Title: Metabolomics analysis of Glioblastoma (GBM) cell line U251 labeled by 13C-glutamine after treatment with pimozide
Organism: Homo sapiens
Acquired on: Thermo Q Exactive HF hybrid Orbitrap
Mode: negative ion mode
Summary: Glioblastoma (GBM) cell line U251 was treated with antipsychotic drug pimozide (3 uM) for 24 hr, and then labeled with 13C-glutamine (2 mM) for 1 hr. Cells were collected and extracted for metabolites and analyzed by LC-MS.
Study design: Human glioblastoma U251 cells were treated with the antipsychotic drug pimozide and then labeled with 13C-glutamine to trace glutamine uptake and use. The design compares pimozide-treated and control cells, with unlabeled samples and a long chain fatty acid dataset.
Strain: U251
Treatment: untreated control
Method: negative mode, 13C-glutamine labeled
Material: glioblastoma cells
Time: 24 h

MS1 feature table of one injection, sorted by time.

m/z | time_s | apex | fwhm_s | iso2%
172.831 | 1328 | 2.4e5 | 1 | -
168.837 | 1328 | 1.9e5 | 1 | -
136.895 | 1328 | 1.4e6 | 2 | 60
108.900 | 1328 | 1.7e5 | 2 | -
169.834 | 1328 | 1.5e6 | 1 | -
167.837 | 1328 | 1.1e6 | 1 | -
171.832 | 1328 | 8.0e5 | 1 | -
153.869 | 1328 | 7.5e5 | 1 | -
155.866 | 1328 | 5.2e5 | 1 | -
128.882 | 1328 | 3.4e5 | 2 | -
163.840 | 1328 | 2.0e5 | 3 | -
161.842 | 1328 | 1.8e5 | 3 | -
166.835 | 1329 | 4.1e5 | 2 | -
130.878 | 1329 | 3.1e5 | 2 | -
140.887 | 1329 | 2.5e5 | 2 | -
258.818 | 1329 | 2.3e5 | 3 | -
259.815 | 1329 | 1.2e6 | 3 | -
92.928 | 1329 | 1.1e6 | 2 | -
256.822 | 1329 | 2.5e5 | 3 | -
174.868 | 1329 | 2.3e5 | 2 | -
253.827 | 1329 | 2.1e5 | 3 | -
94.925 | 1329 | 7.5e5 | 2 | -
203.844 | 1329 | 7.0e5 | 8 | -
211.831 | 1329 | 4.0e5 | 8 | -
221.903 | 1329 | 3.3e5 | 3 | 41
68.014 | 1329 | 3.1e5 | 108 | -
261.812 | 1329 | 2.4e5 | 3 | -
346.056 | 1329 | 1.8e5 | 6 | -
203.799 | 1329 | 2.7e5 | 6 | -
165.844 | 1329 | 2.0e5 | 8 | -
198.808 | 1329 | 8.5e5 | 6 | -
163.847 | 1329 | 6.7e5 | 8 | -
196.811 | 1329 | 6.4e5 | 6 | -
161.850 | 1330 | 7.0e5 | 8 | -
164.836 | 1330 | 1.6e6 | 3 | -
158.847 | 1330 | 3.2e5 | 3 | -
153.869 | 1331 | 9.6e5 | 3 | -
155.866 | 1331 | 6.5e5 | 3 | -
135.895 | 1331 | 1.6e5 | 2 | -
134.895 | 1332 | 1.2e6 | 3 | -
101.934 | 1332 | 9.6e5 | 3 | -
119.908 | 1332 | 8.2e5 | 3 | -
121.905 | 1332 | 2.6e5 | 3 | -
163.897 | 1332 | 9.2e5 | 3 | -
173.926 | 1332 | 6.2e5 | 3 | -
114.934 | 1332 | 4.9e5 | 4 | -
98.939 | 1332 | 4.2e5 | 3 | -
165.895 | 1332 | 3.4e5 | 3 | -
137.898 | 1332 | 3.2e5 | 4 | -
145.924 | 1332 | 5.9e5 | 3 | -
189.921 | 1332 | 3.3e5 | 3 | -
142.929 | 1332 | 2.8e5 | 3 | -
129.936 | 1332 | 2.2e5 | 3 | -
97.931 | 1332 | 1.9e5 | 3 | -
216.854 | 1332 | 1.6e5 | 3 | -
179.892 | 1332 | 1.5e5 | 3 | -
117.929 | 1332 | 1.2e6 | 4 | -
101.941 | 1332 | 3.9e5 | 3 | -
145.931 | 1332 | 2.0e5 | 3 | -
119.924 | 1332 | 2.9e5 | 3 | -
224.827 | 1333 | 2.7e5 | 6 | -
222.830 | 1333 | 2.5e5 | 6 | -
100.961 | 1334 | 2.3e5 | 4 | -
206.841 | 1334 | 3.2e5 | 8 | -
123.878 | 1334 | 1.9e5 | 9 | -
129.867 | 1335 | 2.9e5 | 9 | -
213.873 | 1335 | 2.6e5 | 5 | -
219.862 | 1335 | 3.9e5 | 5 | -
177.845 | 1335 | 3.6e5 | 9 | -
187.873 | 1336 | 4.4e5 | 6 | -
221.842 | 1336 | 3.4e5 | 6 | -
135.971 | 1336 | 2.2e5 | 20 | -
191.866 | 1337 | 6.1e5 | 8 | -
265.851 | 1337 | 5.7e5 | 6 | -
219.845 | 1337 | 4.6e5 | 7 | -
68.996 | 1337 | 2.9e5 | 5 | -
189.869 | 1337 | 1.2e6 | 7 | -
267.847 | 1337 | 4.7e5 | 6 | -
227.894 | 1337 | 2.3e5 | 23 | -
225.897 | 1337 | 7.2e5 | 29 | -
258.915 | 1337 | 2.3e5 | 23 | -
158.847 | 1337 | 2.7e5 | 7 | -
164.836 | 1338 | 1.3e6 | 7 | -
138.860 | 1339 | 2.2e5 | 22 | -
189.858 | 1339 | 1.1e6 | 7 | -
191.855 | 1339 | 1.8e5 | 6 | -
141.868 | 1339 | 3.1e5 | 7 | -
214.880 | 1339 | 1.9e5 | 7 | -
143.865 | 1339 | 1.9e5 | 7 | -
229.874 | 1340 | 1.6e5 | 78 | -
275.879 | 1340 | 1.5e5 | 83 | -
170.871 | 1342 | 8.9e5 | 48 | -
128.878 | 1342 | 5.4e5 | 46 | -
197.890 | 1342 | 3.7e5 | 12 | -
126.881 | 1342 | 8.7e5 | 46 | -
172.868 | 1344 | 5.6e5 | 48 | -
206.973 | 1344 | 1.0e6 | 58 | -
187.929 | 1345 | 8.2e5 | 28 | -
143.939 | 1346 | 3.4e5 | 28 | -
204.956 | 1346 | 2.6e5 | 52 | -
316.801 | 1346 | 1.7e5 | 22 | -
345.407 | 1346 | 1.6e5 | 27 | -
128.975 | 1347 | 1.5e6 | 30 | -
204.944 | 1348 | 1.2e6 | 32 | -
102.949 | 1348 | 1.0e6 | 36 | -
336.858 | 1348 | 6.2e5 | 21 | -
160.954 | 1348 | 4.1e5 | 32 | -
144.943 | 1348 | 2.6e5 | 37 | -
326.830 | 1348 | 2.4e5 | 21 | -
308.863 | 1348 | 2.4e5 | 21 | -
197.902 | 1348 | 2.4e5 | 57 | -
152.979 | 1348 | 7.3e5 | 37 | -
136.910 | 1348 | 2.8e5 | 38 | -
180.900 | 1349 | 6.3e5 | 40 | -
191.931 | 1349 | 3.2e5 | 32 | -
188.933 | 1350 | 5.1e5 | 34 | -
350.874 | 1350 | 1.6e5 | 20 | -
116.964 | 1350 | 1.6e5 | 30 | -
307.856 | 1351 | 2.5e5 | 32 | -
209.927 | 1353 | 4.1e5 | 38 | -
235.926 | 1356 | 1.6e6 | 65 | -
199.898 | 1359 | 4.7e5 | 47 | -
207.931 | 1359 | 1.2e6 | 59 | -
249.941 | 1359 | 3.8e5 | 46 | -
102.976 | 1360 | 1.3e6 | 43 | -
172.937 | 1361 | 2.7e5 | 60 | -
178.958 | 1366 | 2.0e5 | 53 | -
163.870 | 1380 | 1.6e5 | 66 | -
